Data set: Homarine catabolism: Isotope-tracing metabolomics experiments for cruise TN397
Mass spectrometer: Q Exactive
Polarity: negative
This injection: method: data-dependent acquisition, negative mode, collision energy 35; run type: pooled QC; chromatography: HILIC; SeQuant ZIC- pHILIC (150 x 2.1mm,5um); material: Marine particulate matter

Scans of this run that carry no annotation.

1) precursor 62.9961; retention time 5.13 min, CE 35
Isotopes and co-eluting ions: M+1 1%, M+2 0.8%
> 62.996:100.00
> 59.896:0.58

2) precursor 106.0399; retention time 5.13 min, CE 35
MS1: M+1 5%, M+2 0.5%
> 106.040:100.00
> 65.013:17.48
> 64.018:14.47
> 79.029:1.08

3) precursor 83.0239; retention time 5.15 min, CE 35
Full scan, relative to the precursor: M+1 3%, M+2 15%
> 83.024:100.00
> 68.000:3.06
> 66.958:2.98

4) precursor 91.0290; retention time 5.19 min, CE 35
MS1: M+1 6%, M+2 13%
> 91.029:100.00
> 50.002:45.19
> 74.990:31.05
> 59.966:4.98
> 64.018:4.85
> 65.013:2.39
> 64.005:2.35
> 75.961:2.10
> 54.894:1.42

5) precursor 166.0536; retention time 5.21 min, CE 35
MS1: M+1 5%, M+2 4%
> 166.054:100.00
> 79.956:51.37
> 80.964:4.93
> 64.969:0.57

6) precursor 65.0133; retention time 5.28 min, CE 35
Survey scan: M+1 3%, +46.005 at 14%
> 65.013:100.00
> 64.005:4.65

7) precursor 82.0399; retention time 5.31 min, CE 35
> 82.040:100.00
> 66.009:15.45
> 64.018:5.55
> 65.997:2.73
> 76.931:2.68

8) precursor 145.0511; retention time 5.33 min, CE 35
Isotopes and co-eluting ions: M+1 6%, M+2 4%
> 118.040:100.00
> 145.051:37.94
> 88.020:12.21
> 64.018:11.71
> 130.064:11.56
> 96.097:10.76
> 52.958:10.35
> 73.033:8.49

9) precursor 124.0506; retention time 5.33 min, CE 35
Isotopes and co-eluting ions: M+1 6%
> 124.051:100.00
> 82.040:87.26
> 82.029:38.53
> 66.009:23.16
> 54.949:16.98

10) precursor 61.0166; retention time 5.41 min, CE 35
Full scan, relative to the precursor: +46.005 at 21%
> 60.992:100.00
> 61.016:0.58

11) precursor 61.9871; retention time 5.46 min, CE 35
> 61.987:100.00
> 61.995:16.16

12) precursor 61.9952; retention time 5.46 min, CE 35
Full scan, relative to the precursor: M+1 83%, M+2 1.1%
> 61.987:100.00
> 61.995:15.43

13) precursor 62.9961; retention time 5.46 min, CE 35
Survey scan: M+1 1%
> 62.996:100.00
> 56.957:0.56

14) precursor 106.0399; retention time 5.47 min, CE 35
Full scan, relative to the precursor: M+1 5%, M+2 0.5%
> 106.040:100.00
> 65.013:18.58
> 64.018:14.88
> 79.029:1.28

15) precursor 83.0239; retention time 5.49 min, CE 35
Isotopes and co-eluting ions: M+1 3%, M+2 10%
> 83.024:100.00
> 68.000:2.39
> 66.958:2.02
> 65.013:1.39
> 54.056:0.70

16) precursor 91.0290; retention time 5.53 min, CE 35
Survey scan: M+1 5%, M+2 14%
> 91.029:100.00
> 50.002:45.02
> 74.990:22.99
> 64.018:6.09
> 59.966:3.20
> 64.005:2.55
> 65.013:2.39
> 59.013:1.48

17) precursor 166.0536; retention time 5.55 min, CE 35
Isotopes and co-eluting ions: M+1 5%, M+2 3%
> 166.054:100.00
> 79.956:52.98
> 80.964:4.06

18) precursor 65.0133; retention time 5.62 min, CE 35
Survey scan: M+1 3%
> 65.013:100.00
> 64.005:5.24

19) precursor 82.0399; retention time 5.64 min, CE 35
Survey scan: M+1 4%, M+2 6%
> 82.040:100.00
> 66.009:19.24
> 65.997:4.83
> 64.018:4.47
> 60.926:2.58
> 73.970:2.30
> 52.955:2.11

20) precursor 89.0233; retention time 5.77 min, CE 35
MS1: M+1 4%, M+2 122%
> 89.023:100.00
> 62.002:3.73
> 72.934:3.24

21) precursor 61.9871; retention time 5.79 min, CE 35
> 61.987:100.00
> 61.995:16.24
> 61.962:0.55

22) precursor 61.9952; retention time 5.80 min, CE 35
> 61.987:100.00
> 61.995:15.86

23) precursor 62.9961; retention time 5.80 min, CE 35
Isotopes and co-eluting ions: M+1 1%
> 62.996:100.00
> 62.970:0.81
> 63.023:0.67

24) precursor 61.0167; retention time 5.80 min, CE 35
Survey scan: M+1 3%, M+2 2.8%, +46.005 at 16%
> 60.992:100.00
> 60.967:0.77

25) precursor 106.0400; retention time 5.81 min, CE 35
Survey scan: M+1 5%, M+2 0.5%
> 106.040:100.00
> 65.013:17.81
> 64.018:15.26
> 79.029:0.94

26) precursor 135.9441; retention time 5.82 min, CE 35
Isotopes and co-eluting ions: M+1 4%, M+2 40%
> 109.941:100.00
> 135.944:44.53
> 94.022:1.26
> 57.038:1.04

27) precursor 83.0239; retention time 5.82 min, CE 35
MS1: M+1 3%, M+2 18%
> 83.024:100.00
> 68.000:2.59
> 66.958:2.58
> 65.013:1.85

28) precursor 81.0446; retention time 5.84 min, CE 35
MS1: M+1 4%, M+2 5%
> 81.045:100.00
> 65.013:18.62
> 64.018:4.86
> 76.873:2.69

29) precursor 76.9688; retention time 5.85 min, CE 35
> 76.969:100.00
> 59.966:3.51
> 59.984:3.05

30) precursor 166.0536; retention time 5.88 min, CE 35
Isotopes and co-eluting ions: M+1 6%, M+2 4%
> 166.054:100.00
> 79.956:56.25
> 80.964:4.04
